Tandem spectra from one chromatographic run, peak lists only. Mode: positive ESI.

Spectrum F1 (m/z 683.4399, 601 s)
| mz | rel_int |
| ---: | ---: |
| 683.4311 | 100 |
| 654.2264 | 4 |
| 595.9903 | 3 |
| 558.3574 | 4 |
| 552.9203 | 4 |
| 530.1542 | 4 |
| 521.7017 | 4 |
| 503.8650 | 5 |
| 467.1111 | 4 |
| 387.7892 | 4 |
| 341.2000 | 8 |
| 328.2349 | 4 |
| 327.2288 | 6 |
| 306.7903 | 3 |
| 280.0632 | 4 |
| 271.1560 | 5 |
| 214.1154 | 5 |
| 175.9534 | 4 |

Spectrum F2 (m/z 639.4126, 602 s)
| mz | rel_int |
| ---: | ---: |
| 639.4045 | 100 |
| 637.7117 | 4 |
| 576.6666 | 4 |
| 552.2418 | 4 |
| 530.9930 | 5 |
| 505.8906 | 5 |
| 394.8043 | 4 |
| 339.1902 | 7 |
| 338.1117 | 4 |
| 337.1100 | 10 |
| 328.2331 | 4 |
| 327.2303 | 17 |
| 319.1369 | 4 |
| 301.1622 | 5 |
| 299.1108 | 5 |
| 257.9948 | 4 |
| 251.0889 | 5 |
| 186.0873 | 5 |

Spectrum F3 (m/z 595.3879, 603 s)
| mz | rel_int |
| ---: | ---: |
| 570.9174 | 22 |
| 528.0345 | 22 |
| 514.7834 | 36 |
| 510.2933 | 24 |
| 509.2697 | 46 |
| 478.6534 | 25 |
| 423.9162 | 21 |
| 367.7959 | 22 |
| 328.2219 | 29 |
| 327.2872 | 23 |
| 327.2293 | 100 |
| 323.1974 | 28 |
| 298.9387 | 26 |
| 297.1212 | 23 |
| 214.1154 | 29 |
| 188.0635 | 21 |
| 184.0729 | 23 |
| 155.0686 | 23 |

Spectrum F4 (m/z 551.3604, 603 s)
| mz | rel_int |
| ---: | ---: |
| 551.3532 | 100 |
| 545.8253 | 11 |
| 482.8599 | 9 |
| 431.1462 | 10 |
| 427.2170 | 9 |
| 407.2103 | 9 |
| 379.2266 | 9 |
| 338.1373 | 10 |
| 338.0349 | 9 |
| 334.1492 | 9 |
| 331.1727 | 9 |
| 327.2281 | 17 |
| 302.9643 | 11 |
| 293.8712 | 12 |
| 253.9161 | 10 |
| 215.0921 | 12 |
| 188.0661 | 9 |
| 183.0941 | 10 |

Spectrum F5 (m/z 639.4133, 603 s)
| mz | rel_int |
| ---: | ---: |
| 639.4067 | 100 |
| 597.1567 | 3 |
| 521.9378 | 3 |
| 494.0360 | 3 |
| 432.8751 | 3 |
| 375.2122 | 2 |
| 355.2034 | 3 |
| 348.9263 | 2 |
| 337.1114 | 9 |
| 336.2187 | 3 |
| 328.2267 | 3 |
| 327.2301 | 5 |
| 316.9753 | 3 |
| 285.1349 | 2 |
| 231.1210 | 3 |
| 184.0729 | 3 |
| 155.0636 | 3 |
| 143.8827 | 3 |

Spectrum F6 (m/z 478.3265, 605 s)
| mz | rel_int |
| ---: | ---: |
| 478.3205 | 100 |
| 475.3239 | 3 |
| 462.3150 | 3 |
| 453.8557 | 3 |
| 449.2853 | 6 |
| 448.4998 | 3 |
| 435.2527 | 7 |
| 434.2557 | 18 |
| 410.8690 | 3 |
| 406.2290 | 3 |
| 405.2432 | 4 |
| 377.8250 | 3 |
| 329.2016 | 4 |
| 285.1381 | 7 |
| 173.0858 | 3 |
| 172.0550 | 3 |
| 134.9173 | 3 |
| 107.9611 | 4 |

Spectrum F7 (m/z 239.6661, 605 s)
| mz | rel_int |
| ---: | ---: |
| 225.1448 | 100 |
| 218.1362 | 63 |
| 217.8063 | 28 |
| 217.0961 | 35 |
| 214.9228 | 27 |
| 209.1070 | 35 |
| 204.1197 | 86 |
| 190.1050 | 32 |
| 181.0926 | 54 |
| 171.1035 | 38 |
| 168.0764 | 50 |
| 152.1089 | 31 |
| 147.1187 | 32 |
| 144.0762 | 38 |
| 143.0794 | 49 |
| 141.9651 | 37 |
| 137.0687 | 28 |
| 112.9240 | 30 |

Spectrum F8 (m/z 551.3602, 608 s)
| mz | rel_int |
| ---: | ---: |
| 551.3540 | 100 |
| 518.6243 | 3 |
| 518.3433 | 3 |
| 490.2967 | 3 |
| 480.0522 | 3 |
| 443.0961 | 4 |
| 435.7537 | 3 |
| 401.1329 | 4 |
| 215.0863 | 3 |
| 202.8520 | 3 |
| 188.0608 | 4 |
| 186.0765 | 3 |
| 184.1027 | 3 |
| 171.0590 | 3 |
| 165.0942 | 3 |
| 161.0205 | 3 |
| 155.0653 | 3 |
| 111.0424 | 3 |

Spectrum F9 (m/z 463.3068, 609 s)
| mz | rel_int |
| ---: | ---: |
| 463.3004 | 100 |
| 427.1266 | 10 |
| 392.8889 | 9 |
| 388.1969 | 9 |
| 388.0753 | 10 |
| 378.2081 | 9 |
| 375.2296 | 8 |
| 375.1837 | 8 |
| 333.1568 | 10 |
| 326.8194 | 10 |
| 321.0775 | 10 |
| 283.2663 | 9 |
| 220.9634 | 10 |
| 215.0921 | 10 |
| 191.0942 | 9 |
| 171.0671 | 8 |
| 156.0988 | 9 |
| 127.0345 | 9 |

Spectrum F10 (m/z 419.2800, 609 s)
| mz | rel_int |
| ---: | ---: |
| 419.2764 | 100 |
| 417.2101 | 8 |
| 416.3696 | 7 |
| 413.9245 | 9 |
| 399.2815 | 10 |
| 391.8560 | 8 |
| 379.2267 | 8 |
| 372.8628 | 8 |
| 359.2472 | 7 |
| 352.9267 | 10 |
| 335.1833 | 8 |
| 332.2348 | 7 |
| 301.8915 | 9 |
| 293.1484 | 7 |
| 288.9249 | 7 |
| 269.8696 | 8 |
| 186.9190 | 8 |
| 173.0982 | 7 |

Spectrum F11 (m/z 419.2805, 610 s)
| mz | rel_int |
| ---: | ---: |
| 419.2753 | 100 |
| 404.0839 | 4 |
| 378.7541 | 6 |
| 377.9953 | 5 |
| 365.0607 | 5 |
| 355.0461 | 4 |
| 351.9292 | 5 |
| 340.0688 | 5 |
| 337.9984 | 6 |
| 319.9766 | 7 |
| 301.1313 | 4 |
| 270.9333 | 5 |
| 254.0367 | 4 |
| 246.9811 | 5 |
| 233.1891 | 5 |
| 229.9577 | 6 |
| 139.0541 | 6 |
| 112.0502 | 4 |

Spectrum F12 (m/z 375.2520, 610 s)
| mz | rel_int |
| ---: | ---: |
| 375.2484 | 100 |
| 358.9568 | 13 |
| 339.2142 | 11 |
| 336.1751 | 11 |
| 332.2167 | 12 |
| 327.9934 | 10 |
| 315.2028 | 15 |
| 305.7211 | 14 |
| 294.1068 | 12 |
| 292.9032 | 12 |
| 288.9249 | 11 |
| 280.9365 | 12 |
| 277.7831 | 11 |
| 269.9252 | 14 |
| 250.1123 | 11 |
| 248.0926 | 11 |
| 234.9368 | 10 |
| 220.0148 | 12 |

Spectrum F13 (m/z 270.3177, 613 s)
| mz | rel_int |
| ---: | ---: |
| 270.3142 | 100 |
| 264.9716 | 11 |
| 248.1552 | 17 |
| 244.9521 | 13 |
| 229.2118 | 9 |
| 226.9376 | 12 |
| 225.2110 | 12 |
| 215.0979 | 12 |
| 198.1319 | 9 |
| 193.1022 | 12 |
| 190.9511 | 13 |
| 178.8826 | 10 |
| 177.1645 | 10 |
| 166.9301 | 9 |
| 159.8886 | 15 |
| 159.0893 | 14 |
| 158.9588 | 17 |
| 145.1028 | 10 |

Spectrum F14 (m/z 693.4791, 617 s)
| mz | rel_int |
| ---: | ---: |
| 693.4708 | 100 |
| 661.7562 | 14 |
| 657.6414 | 13 |
| 635.9239 | 13 |
| 627.2961 | 18 |
| 576.2653 | 13 |
| 529.8793 | 13 |
| 497.8655 | 15 |
| 471.1289 | 14 |
| 468.8896 | 13 |
| 418.8260 | 12 |
| 393.2282 | 15 |
| 385.9024 | 13 |
| 385.2733 | 14 |
| 371.2160 | 11 |
| 370.2006 | 14 |
| 184.0735 | 14 |
| 124.9976 | 12 |

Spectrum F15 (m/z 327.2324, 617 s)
| mz | rel_int |
| ---: | ---: |
| 327.2282 | 100 |
| 325.2920 | 3 |
| 325.2150 | 12 |
| 324.9833 | 3 |
| 305.9646 | 4 |
| 286.3157 | 5 |
| 285.2948 | 5 |
| 280.0531 | 3 |
| 271.1198 | 3 |
| 269.2781 | 3 |
| 267.1562 | 3 |
| 256.0612 | 4 |
| 244.9248 | 4 |
| 243.9440 | 4 |
| 224.9154 | 4 |
| 218.8884 | 3 |
| 142.0599 | 3 |
| 121.0969 | 3 |

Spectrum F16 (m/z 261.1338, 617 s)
| mz | rel_int |
| ---: | ---: |
| 259.2910 | 44 |
| 259.1692 | 55 |
| 259.1211 | 62 |
| 259.0923 | 58 |
| 256.9664 | 71 |
| 231.1482 | 100 |
| 222.1807 | 74 |
| 216.0183 | 82 |
| 203.1525 | 79 |
| 202.0933 | 58 |
| 200.9459 | 81 |
| 200.9262 | 62 |
| 188.9734 | 84 |
| 178.9225 | 88 |
| 164.1493 | 62 |
| 155.9944 | 73 |
| 146.0946 | 89 |
| 136.9359 | 59 |

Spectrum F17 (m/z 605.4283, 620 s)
| mz | rel_int |
| ---: | ---: |
| 605.4261 | 100 |
| 586.1153 | 10 |
| 574.6183 | 11 |
| 541.1580 | 11 |
| 525.8601 | 10 |
| 517.7906 | 10 |
| 471.0123 | 12 |
| 412.9250 | 10 |
| 382.8552 | 10 |
| 341.2148 | 11 |
| 336.9016 | 10 |
| 332.9535 | 12 |
| 328.2328 | 17 |
| 327.2339 | 14 |
| 325.2096 | 11 |
| 298.8734 | 10 |
| 297.1247 | 11 |
| 236.9759 | 11 |

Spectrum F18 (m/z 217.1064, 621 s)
| mz | rel_int |
| ---: | ---: |
| 217.1046 | 100 |
| 199.0688 | 14 |
| 196.0310 | 8 |
| 192.9945 | 12 |
| 187.0633 | 7 |
| 174.9912 | 7 |
| 174.9570 | 11 |
| 167.0845 | 10 |
| 164.1010 | 15 |
| 157.0651 | 10 |
| 137.0583 | 14 |
| 136.9523 | 18 |
| 132.8976 | 13 |
| 129.0350 | 17 |
| 128.9898 | 19 |

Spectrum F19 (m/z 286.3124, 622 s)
| mz | rel_int |
| ---: | ---: |
| 286.3088 | 100 |
| 284.3359 | 12 |
| 284.2889 | 13 |
| 260.2534 | 13 |
| 243.2235 | 12 |
| 227.1732 | 12 |
| 226.9677 | 14 |
| 213.1643 | 12 |
| 199.1530 | 13 |
| 187.1096 | 14 |
| 185.1330 | 12 |
| 161.0433 | 13 |
| 148.0811 | 12 |
| 147.1140 | 15 |
| 145.0981 | 17 |
| 121.0992 | 14 |
| 119.0796 | 12 |
| 107.0882 | 12 |

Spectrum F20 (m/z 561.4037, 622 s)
| mz | rel_int |
| ---: | ---: |
| 561.3962 | 100 |
| 557.4174 | 10 |
| 519.2681 | 9 |
| 518.8646 | 11 |
| 517.7455 | 11 |
| 514.2374 | 9 |
| 499.2965 | 8 |
| 486.5055 | 9 |
| 452.1954 | 11 |
| 431.9360 | 9 |
| 404.8644 | 8 |
| 395.2159 | 12 |
| 351.1904 | 9 |
| 341.2332 | 9 |
| 322.8667 | 9 |
| 302.8952 | 8 |
| 270.3243 | 12 |
| 191.1025 | 12 |

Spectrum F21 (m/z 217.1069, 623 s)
| mz | rel_int |
| ---: | ---: |
| 217.1041 | 100 |
| 215.1592 | 9 |
| 215.0921 | 11 |
| 203.0995 | 10 |
| 198.1992 | 12 |
| 195.0486 | 11 |
| 193.0608 | 9 |
| 192.9972 | 12 |
| 186.9299 | 11 |
| 176.9236 | 6 |
| 174.9491 | 10 |
| 174.9096 | 8 |
| 154.9819 | 9 |
| 147.1067 | 9 |
| 146.9981 | 8 |
| 131.0867 | 10 |
| 128.9875 | 10 |
| 128.9671 | 14 |

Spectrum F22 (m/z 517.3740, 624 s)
| mz | rel_int |
| ---: | ---: |
| 517.3746 | 100 |
| 503.2888 | 11 |
| 488.4343 | 9 |
| 477.8135 | 17 |
| 445.8821 | 10 |
| 443.1045 | 11 |
| 434.5165 | 12 |
| 432.1841 | 10 |
| 416.1909 | 13 |
| 416.1625 | 13 |
| 415.1603 | 15 |
| 381.9211 | 10 |
| 346.9960 | 9 |
| 309.8445 | 9 |
| 284.9133 | 9 |
| 232.8549 | 12 |
| 202.0280 | 11 |
| 143.0152 | 10 |

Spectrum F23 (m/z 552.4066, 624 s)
| mz | rel_int |
| ---: | ---: |
| 550.6287 | 23 |
| 509.1367 | 20 |
| 509.0873 | 19 |
| 488.1968 | 17 |
| 370.3231 | 18 |
| 359.9113 | 19 |
| 337.8447 | 24 |
| 327.2369 | 17 |
| 319.8377 | 19 |
| 267.2149 | 21 |
| 250.8682 | 18 |
| 213.1439 | 20 |
| 199.0996 | 17 |
| 184.0719 | 100 |
| 163.0091 | 19 |
| 150.1297 | 18 |
| 104.1060 | 32 |
| 90.9742 | 19 |

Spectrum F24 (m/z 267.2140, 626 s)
| mz | rel_int |
| ---: | ---: |
| 267.2100 | 100 |
| 253.0860 | 13 |
| 251.1647 | 12 |
| 225.1621 | 17 |
| 213.0190 | 12 |
| 209.1349 | 18 |
| 202.9002 | 15 |
| 197.1329 | 50 |
| 184.9516 | 11 |
| 183.0510 | 12 |
| 169.1003 | 27 |
| 168.0938 | 13 |
| 156.8931 | 11 |
| 156.0889 | 11 |
| 155.0842 | 37 |
| 147.1164 | 22 |
| 144.0906 | 11 |
| 105.0794 | 12 |

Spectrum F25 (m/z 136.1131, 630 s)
| mz | rel_int |
| ---: | ---: |
| 136.1094 | 58 |
| 134.0969 | 35 |
| 132.0821 | 9 |
| 131.0025 | 10 |
| 122.0867 | 21 |
| 121.0876 | 100 |
| 120.0808 | 21 |
| 119.0753 | 11 |
| 106.0647 | 25 |
| 103.0533 | 14 |
| 93.0664 | 11 |
| 93.0032 | 10 |
| 91.0502 | 7 |

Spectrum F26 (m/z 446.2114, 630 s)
| mz | rel_int |
| ---: | ---: |
| 446.2059 | 100 |
| 428.1916 | 21 |
| 425.2410 | 15 |
| 414.2122 | 15 |
| 414.1814 | 57 |
| 403.1713 | 14 |
| 390.2269 | 18 |
| 357.1447 | 30 |
| 355.1624 | 15 |
| 344.1690 | 34 |
| 341.1613 | 15 |
| 331.1606 | 14 |
| 326.1327 | 20 |
| 316.1505 | 16 |
| 312.1188 | 16 |
| 212.0923 | 15 |
| 199.0800 | 17 |
| 161.0686 | 14 |

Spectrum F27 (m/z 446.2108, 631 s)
| mz | rel_int |
| ---: | ---: |
| 446.2080 | 100 |
| 431.1917 | 12 |
| 416.1661 | 20 |
| 414.1807 | 15 |
| 402.2018 | 14 |
| 395.4254 | 13 |
| 373.1757 | 13 |
| 372.1718 | 18 |
| 371.1621 | 15 |
| 368.1815 | 14 |
| 357.1501 | 18 |
| 356.1357 | 15 |
| 344.1791 | 20 |
| 343.1640 | 17 |
| 331.1666 | 12 |
| 328.1675 | 19 |
| 328.1438 | 12 |
| 238.1138 | 12 |

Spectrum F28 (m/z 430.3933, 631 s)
| mz | rel_int |
| ---: | ---: |
| 430.3887 | 69 |
| 413.8799 | 9 |
| 407.2162 | 8 |
| 394.3972 | 14 |
| 391.2101 | 9 |
| 383.1706 | 10 |
| 376.7503 | 9 |
| 366.9910 | 11 |
| 365.1443 | 9 |
| 341.3031 | 9 |
| 341.1816 | 9 |
| 327.2477 | 9 |
| 324.9655 | 10 |
| 312.2957 | 37 |
| 311.2926 | 100 |
| 252.9340 | 9 |
| 185.9435 | 11 |
| 184.0783 | 8 |

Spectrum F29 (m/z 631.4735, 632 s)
| mz | rel_int |
| ---: | ---: |
| 631.4751 | 12 |
| 629.9457 | 8 |
| 629.4462 | 6 |
| 603.9310 | 9 |
| 579.4994 | 8 |
| 546.8953 | 6 |
| 492.2242 | 8 |
| 488.8302 | 6 |
| 467.0126 | 8 |
| 437.8333 | 6 |
| 409.0799 | 6 |
| 393.0703 | 6 |
| 350.9330 | 8 |
| 341.2073 | 6 |
| 330.2390 | 7 |
| 328.2349 | 17 |
| 327.2298 | 100 |
| 325.2112 | 13 |

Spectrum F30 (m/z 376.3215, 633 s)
| mz | rel_int |
| ---: | ---: |
| 376.3178 | 100 |
| 337.1681 | 7 |
| 331.2124 | 7 |
| 331.1183 | 8 |
| 325.6568 | 7 |
| 323.2384 | 6 |
| 315.2238 | 6 |
| 312.8960 | 6 |
| 311.2226 | 8 |
| 310.9242 | 7 |
| 309.9915 | 6 |
| 294.8955 | 6 |
| 293.8950 | 8 |
| 292.9302 | 6 |
| 227.0754 | 7 |
| 183.9190 | 7 |
| 165.9672 | 7 |
| 133.9757 | 12 |

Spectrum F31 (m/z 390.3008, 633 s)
| mz | rel_int |
| ---: | ---: |
| 385.8397 | 49 |
| 375.9587 | 100 |
| 374.9507 | 54 |
| 355.9464 | 46 |
| 351.9701 | 43 |
| 350.2397 | 50 |
| 330.2316 | 41 |
| 322.8986 | 42 |
| 315.3934 | 65 |
| 311.9111 | 65 |
| 303.1859 | 45 |
| 292.9949 | 62 |
| 260.9279 | 57 |
| 229.1705 | 59 |
| 228.9356 | 51 |
| 214.9079 | 67 |
| 149.0194 | 49 |
| 121.0246 | 60 |

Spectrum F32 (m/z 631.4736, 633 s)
| mz | rel_int |
| ---: | ---: |
| 629.4510 | 7 |
| 528.4095 | 6 |
| 528.1442 | 6 |
| 486.0092 | 7 |
| 474.5431 | 6 |
| 469.0187 | 6 |
| 398.7089 | 6 |
| 345.0448 | 6 |
| 343.2247 | 6 |
| 329.2362 | 6 |
| 328.2337 | 20 |
| 327.2280 | 100 |
| 325.2041 | 11 |
| 316.9823 | 11 |
| 282.1218 | 5 |
| 267.2603 | 6 |
| 264.2690 | 7 |
| 177.1248 | 8 |

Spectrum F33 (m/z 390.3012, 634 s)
| mz | rel_int |
| ---: | ---: |
| 390.2958 | 100 |
| 375.0909 | 10 |
| 355.8412 | 9 |
| 349.2757 | 11 |
| 349.0080 | 10 |
| 340.0061 | 11 |
| 338.1774 | 11 |
| 326.8803 | 12 |
| 298.9833 | 10 |
| 268.9156 | 10 |
| 252.8832 | 11 |
| 239.9783 | 11 |
| 236.9108 | 10 |
| 230.9787 | 10 |
| 221.0253 | 12 |
| 150.0272 | 11 |
| 149.0310 | 12 |
| 107.9673 | 12 |

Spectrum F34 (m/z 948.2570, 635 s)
| mz | rel_int |
| ---: | ---: |
| 809.3535 | 18 |
| 681.2338 | 9 |
| 644.0089 | 30 |
| 624.0749 | 10 |
| 554.8590 | 10 |
| 458.9148 | 9 |
| 395.1640 | 16 |
| 375.9393 | 9 |
| 330.2482 | 12 |
| 329.2437 | 38 |
| 329.1933 | 10 |
| 328.2353 | 32 |
| 327.2273 | 100 |
| 325.2096 | 12 |
| 324.1980 | 13 |
| 270.9821 | 10 |
| 226.9465 | 11 |
| 97.1009 | 13 |

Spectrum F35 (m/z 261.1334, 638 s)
| mz | rel_int |
| ---: | ---: |
| 261.1304 | 100 |
| 253.0100 | 7 |
| 239.1007 | 11 |
| 234.9338 | 7 |
| 231.1181 | 8 |
| 228.9749 | 11 |
| 222.1780 | 7 |
| 214.9871 | 11 |
| 209.1474 | 8 |
| 182.9488 | 9 |
| 180.9649 | 8 |
| 172.0524 | 9 |
| 134.9427 | 5 |
| 101.9471 | 6 |
| 97.9953 | 5 |

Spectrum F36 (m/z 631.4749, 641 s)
| mz | rel_int |
| ---: | ---: |
| 631.4672 | 8 |
| 480.9247 | 3 |
| 480.2833 | 4 |
| 425.9840 | 3 |
| 372.8859 | 3 |
| 362.8775 | 3 |
| 355.2141 | 3 |
| 337.1101 | 3 |
| 331.2271 | 3 |
| 329.2344 | 10 |
| 329.2081 | 4 |
| 328.2329 | 22 |
| 327.2291 | 100 |
| 327.1901 | 3 |
| 325.2093 | 3 |
| 314.2213 | 4 |
| 309.1967 | 3 |
| 165.0865 | 3 |

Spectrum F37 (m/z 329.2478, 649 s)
| mz | rel_int |
| ---: | ---: |
| 329.2439 | 100 |
| 327.2873 | 4 |
| 327.2266 | 60 |
| 327.1901 | 10 |
| 323.3388 | 6 |
| 289.1075 | 5 |
| 287.3169 | 7 |
| 286.3226 | 5 |
| 275.2778 | 5 |
| 271.2379 | 5 |
| 241.1576 | 5 |
| 238.9529 | 6 |
| 237.0984 | 7 |
| 199.1333 | 6 |
| 147.1115 | 7 |
| 142.1691 | 7 |
| 140.9567 | 5 |
| 119.0861 | 7 |

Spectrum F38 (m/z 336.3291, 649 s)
| mz | rel_int |
| ---: | ---: |
| 336.3252 | 53 |
| 320.3029 | 28 |
| 319.2995 | 100 |
| 301.2868 | 61 |
| 295.2011 | 18 |
| 263.2348 | 16 |
| 254.2450 | 15 |
| 226.2208 | 14 |
| 198.1818 | 13 |
| 189.1692 | 12 |
| 184.1756 | 19 |
| 182.1545 | 13 |
| 165.1658 | 18 |
| 161.1328 | 21 |
| 135.1208 | 14 |
| 119.0839 | 19 |
| 111.1146 | 12 |
| 108.0853 | 12 |

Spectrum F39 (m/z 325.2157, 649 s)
| mz | rel_int |
| ---: | ---: |
| 309.3402 | 56 |
| 305.0985 | 86 |
| 304.0773 | 78 |
| 302.0990 | 75 |
| 286.3158 | 58 |
| 285.2718 | 88 |
| 279.9500 | 74 |
| 262.9250 | 85 |
| 251.0984 | 72 |
| 235.2053 | 99 |
| 227.1475 | 65 |
| 221.1912 | 65 |
| 210.1299 | 100 |
| 188.8531 | 67 |
| 171.0957 | 72 |
| 167.9139 | 94 |
| 153.1293 | 82 |
| 123.1180 | 88 |

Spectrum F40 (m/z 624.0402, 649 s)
| mz | rel_int |
| ---: | ---: |
| 622.0297 | 100 |
| 558.0168 | 8 |
| 541.0075 | 2 |
| 540.0049 | 13 |
| 477.9886 | 4 |
| 475.9933 | 4 |
| 457.9797 | 2 |
| 455.9860 | 2 |
| 415.9697 | 3 |
| 413.9761 | 4 |
| 393.9693 | 3 |
| 351.9584 | 2 |
| 336.9497 | 2 |
| 331.9528 | 3 |
| 290.9274 | 2 |
| 289.9418 | 4 |
| 269.9373 | 2 |
| 267.9400 | 2 |

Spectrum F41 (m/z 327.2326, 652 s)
| mz | rel_int |
| ---: | ---: |
| 327.2290 | 100 |
| 325.2104 | 27 |
| 325.1628 | 12 |
| 325.1162 | 13 |
| 308.2875 | 12 |
| 301.1623 | 13 |
| 287.3202 | 13 |
| 286.8448 | 14 |
| 286.3091 | 23 |
| 270.9692 | 19 |
| 268.2765 | 17 |
| 260.9280 | 14 |
| 258.9642 | 9 |
| 247.8826 | 13 |
| 244.9242 | 11 |
| 233.0371 | 11 |
| 184.8757 | 13 |
| 136.9292 | 13 |

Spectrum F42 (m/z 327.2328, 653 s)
| mz | rel_int |
| ---: | ---: |
| 327.2282 | 100 |
| 325.2741 | 11 |
| 325.2148 | 17 |
| 288.2520 | 8 |
| 286.3133 | 12 |
| 285.2744 | 10 |
| 285.1216 | 10 |
| 280.9398 | 14 |
| 275.1160 | 12 |
| 269.2226 | 8 |
| 262.9249 | 11 |
| 252.8833 | 8 |
| 250.1752 | 14 |
| 227.0995 | 10 |
| 207.1059 | 12 |
| 200.9037 | 15 |
| 158.9613 | 8 |
| 107.9653 | 12 |

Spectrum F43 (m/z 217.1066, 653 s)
| mz | rel_int |
| ---: | ---: |
| 217.1048 | 100 |
| 214.9841 | 6 |
| 207.9402 | 9 |
| 187.1530 | 10 |
| 187.1285 | 4 |
| 181.9916 | 7 |
| 174.9911 | 6 |
| 153.9774 | 9 |
| 146.9957 | 8 |
| 137.1316 | 7 |
| 135.9270 | 9 |
| 128.9852 | 8 |
| 123.1114 | 6 |
| 95.8986 | 6 |

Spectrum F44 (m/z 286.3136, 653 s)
| mz | rel_int |
| ---: | ---: |
| 286.3098 | 100 |
| 269.2249 | 7 |
| 231.1755 | 8 |
| 224.9277 | 8 |
| 220.9308 | 9 |
| 216.9290 | 10 |
| 215.1358 | 9 |
| 203.1417 | 7 |
| 201.1294 | 8 |
| 189.1321 | 8 |
| 175.1571 | 8 |
| 162.9608 | 8 |
| 147.1212 | 9 |
| 141.0749 | 8 |
| 135.1092 | 8 |
| 135.0028 | 8 |
| 131.0844 | 7 |
| 128.9287 | 8 |

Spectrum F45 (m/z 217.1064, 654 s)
| mz | rel_int |
| ---: | ---: |
| 217.1059 | 100 |
| 196.0922 | 13 |
| 196.0059 | 12 |
| 192.9723 | 13 |
| 187.1286 | 13 |
| 183.0322 | 11 |
| 174.8833 | 6 |
| 173.9896 | 6 |
| 146.8799 | 9 |
| 135.1092 | 6 |
| 123.0054 | 10 |

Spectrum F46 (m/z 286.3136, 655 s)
| mz | rel_int |
| ---: | ---: |
| 284.3324 | 84 |
| 272.1269 | 62 |
| 269.2264 | 94 |
| 268.2961 | 71 |
| 268.1298 | 100 |
| 243.2265 | 56 |
| 212.2383 | 70 |
| 184.1243 | 57 |
| 174.1366 | 67 |
| 173.1348 | 75 |
| 171.1139 | 71 |
| 169.0971 | 73 |
| 165.0712 | 58 |
| 160.1202 | 73 |
| 157.0975 | 75 |
| 147.1163 | 56 |
| 143.0865 | 68 |
| 137.1223 | 82 |

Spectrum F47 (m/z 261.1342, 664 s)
| mz | rel_int |
| ---: | ---: |
| 259.0797 | 64 |
| 256.2015 | 67 |
| 247.1156 | 70 |
| 238.9500 | 62 |
| 222.8965 | 64 |
| 222.1751 | 80 |
| 218.9593 | 73 |
| 213.1294 | 56 |
| 213.0830 | 88 |
| 199.0772 | 67 |
| 199.0576 | 100 |
| 179.0052 | 59 |
| 175.1071 | 56 |
| 156.9704 | 76 |
| 153.0235 | 39 |
| 132.9252 | 74 |

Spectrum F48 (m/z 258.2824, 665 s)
| mz | rel_int |
| ---: | ---: |
| 258.2794 | 83 |
| 243.0808 | 44 |
| 237.0311 | 65 |
| 235.1234 | 52 |
| 234.1140 | 69 |
| 233.8978 | 77 |
| 219.1095 | 51 |
| 216.9291 | 70 |
| 214.9435 | 100 |
| 206.1534 | 27 |
| 193.9412 | 65 |
| 173.1532 | 44 |
| 152.9989 | 42 |
| 140.0015 | 70 |
| 107.9705 | 67 |
| 98.0604 | 51 |

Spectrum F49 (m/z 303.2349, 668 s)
| mz | rel_int |
| ---: | ---: |
| 285.2149 | 100 |
| 262.9210 | 33 |
| 202.1259 | 37 |
| 189.1295 | 30 |
| 187.1232 | 34 |
| 181.1042 | 36 |
| 175.1503 | 44 |
| 167.1051 | 35 |
| 161.1444 | 39 |
| 159.1171 | 61 |
| 155.0860 | 34 |
| 153.0924 | 30 |
| 148.1223 | 31 |
| 135.1324 | 31 |
| 135.0415 | 31 |
| 131.0832 | 65 |
| 121.0982 | 40 |
| 111.0769 | 36 |

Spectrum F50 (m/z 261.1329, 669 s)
| mz | rel_int |
| ---: | ---: |
| 261.1314 | 100 |
| 259.2829 | 14 |
| 259.1181 | 9 |
| 259.0861 | 8 |
| 252.9404 | 8 |
| 247.0969 | 10 |
| 237.9973 | 11 |
| 223.1818 | 10 |
| 221.9171 | 6 |
| 213.1236 | 8 |
| 206.1192 | 13 |
| 203.1388 | 11 |
| 194.9292 | 7 |
| 189.0255 | 15 |
| 145.1005 | 12 |
| 121.1058 | 12 |

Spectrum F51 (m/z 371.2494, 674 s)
| mz | rel_int |
| ---: | ---: |
| 371.2481 | 100 |
| 358.0299 | 75 |
| 349.6853 | 60 |
| 349.0017 | 51 |
| 345.4075 | 55 |
| 338.0021 | 53 |
| 329.9896 | 54 |
| 329.2470 | 65 |
| 328.2494 | 53 |
| 326.2117 | 65 |
| 311.2263 | 51 |
| 297.9830 | 57 |
| 282.1320 | 64 |
| 232.9947 | 50 |
| 229.9276 | 53 |
| 224.0031 | 50 |
| 198.9705 | 54 |
| 192.0004 | 52 |

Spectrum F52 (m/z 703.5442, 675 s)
| mz | rel_int |
| ---: | ---: |
| 703.5410 | 35 |
| 656.7131 | 7 |
| 645.0180 | 13 |
| 644.1057 | 7 |
| 644.0026 | 15 |
| 612.8211 | 8 |
| 602.0303 | 10 |
| 582.0224 | 8 |
| 552.3030 | 8 |
| 488.6985 | 7 |
| 432.8010 | 8 |
| 431.1671 | 7 |
| 394.9430 | 8 |
| 264.2732 | 8 |
| 186.0793 | 7 |
| 185.0746 | 15 |
| 184.0724 | 100 |
| 98.9809 | 8 |

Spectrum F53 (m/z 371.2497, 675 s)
| mz | rel_int |
| ---: | ---: |
| 371.2468 | 100 |
| 358.0186 | 32 |
| 357.9245 | 36 |
| 349.0604 | 46 |
| 329.2464 | 71 |
| 328.0295 | 32 |
| 320.9849 | 31 |
| 300.1237 | 42 |
| 298.9905 | 39 |
| 289.9238 | 34 |
| 288.9385 | 56 |
| 282.1555 | 35 |
| 274.9347 | 33 |
| 264.2708 | 43 |
| 253.8655 | 34 |
| 243.9317 | 31 |
| 192.9254 | 32 |
| 154.9423 | 37 |

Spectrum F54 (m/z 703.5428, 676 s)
| mz | rel_int |
| ---: | ---: |
| 703.5328 | 57 |
| 661.1423 | 7 |
| 644.0855 | 7 |
| 644.0125 | 8 |
| 618.9108 | 7 |
| 374.2969 | 7 |
| 364.0842 | 8 |
| 328.1377 | 7 |
| 321.8198 | 6 |
| 284.3259 | 7 |
| 264.2789 | 9 |
| 263.0897 | 9 |
| 243.0250 | 7 |
| 186.0835 | 11 |
| 185.0777 | 11 |
| 184.0733 | 100 |
| 166.0597 | 8 |
| 135.0029 | 8 |

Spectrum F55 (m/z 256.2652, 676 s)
| mz | rel_int |
| ---: | ---: |
| 256.2621 | 100 |
| 254.2018 | 11 |
| 251.8338 | 8 |
| 238.9561 | 8 |
| 233.0616 | 8 |
| 232.1116 | 9 |
| 211.1410 | 6 |
| 203.9903 | 8 |
| 195.9168 | 6 |
| 193.1245 | 9 |
| 189.0228 | 6 |
| 160.9600 | 10 |
| 159.1396 | 8 |
| 151.1459 | 10 |
| 130.1224 | 9 |
| 116.1036 | 6 |
| 105.0713 | 10 |
| 102.0878 | 10 |

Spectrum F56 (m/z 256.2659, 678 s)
| mz | rel_int |
| ---: | ---: |
| 256.2628 | 100 |
| 250.9377 | 5 |
| 239.1685 | 6 |
| 233.9283 | 6 |
| 231.9327 | 6 |
| 225.9225 | 5 |
| 216.1530 | 5 |
| 214.1476 | 6 |
| 206.9429 | 5 |
| 190.9485 | 7 |
| 185.1384 | 6 |
| 184.1622 | 6 |
| 181.1604 | 6 |
| 174.9886 | 6 |
| 162.1362 | 7 |
| 160.0622 | 7 |
| 149.1341 | 5 |
| 143.0866 | 7 |

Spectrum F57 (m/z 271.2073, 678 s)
| mz | rel_int |
| ---: | ---: |
| 271.2053 | 100 |
| 253.1833 | 14 |
| 236.1220 | 13 |
| 230.9548 | 14 |
| 186.1363 | 11 |
| 185.1303 | 17 |
| 183.1166 | 20 |
| 170.1106 | 13 |
| 169.1018 | 33 |
| 167.0816 | 12 |
| 159.0794 | 12 |
| 155.0863 | 32 |
| 145.1008 | 13 |
| 142.0790 | 11 |
| 128.0627 | 24 |
| 127.0577 | 12 |
| 109.1021 | 13 |
| 105.0692 | 15 |

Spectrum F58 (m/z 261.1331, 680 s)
| mz | rel_int |
| ---: | ---: |
| 261.1309 | 100 |
| 259.2848 | 18 |
| 248.1178 | 7 |
| 222.1780 | 6 |
| 218.9770 | 7 |
| 216.9291 | 12 |
| 209.0439 | 8 |
| 203.1398 | 9 |
| 192.0060 | 8 |
| 181.9139 | 7 |
| 169.9160 | 9 |
| 131.0002 | 9 |

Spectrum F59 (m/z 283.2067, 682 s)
| mz | rel_int |
| ---: | ---: |
| 281.1768 | 47 |
| 268.1886 | 32 |
| 257.0176 | 38 |
| 241.1596 | 36 |
| 213.1255 | 49 |
| 210.1416 | 35 |
| 206.9056 | 30 |
| 197.1045 | 29 |
| 195.1181 | 33 |
| 185.0946 | 65 |
| 171.0784 | 100 |
| 161.0004 | 40 |
| 153.0727 | 44 |
| 147.1188 | 31 |
| 143.0819 | 35 |
| 136.9290 | 34 |
| 119.0862 | 48 |
| 108.9602 | 36 |

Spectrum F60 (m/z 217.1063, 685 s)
| mz | rel_int |
| ---: | ---: |
| 217.1042 | 100 |
| 215.1242 | 6 |
| 212.1485 | 7 |
| 182.1071 | 7 |
| 178.9944 | 7 |
| 174.9886 | 9 |
| 159.0844 | 9 |
| 155.0860 | 10 |
| 139.0611 | 10 |
| 127.9949 | 9 |
| 93.0109 | 8 |

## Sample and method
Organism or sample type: Actinomyces naeslundii
Instrument: maXis
Study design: Oral bacterial isolate Actinomyces naeslundii was grown anaerobically in SHI medium and sampled at several time points to profile secreted peptidic small molecules by LC-MS/MS. The design compares extracts at different growth times, with two replicates each.
Sample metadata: time: 5 h; medium: SHI medium; material: bacterial culture extract
Study: Actinomyces naeslundi oral isolate
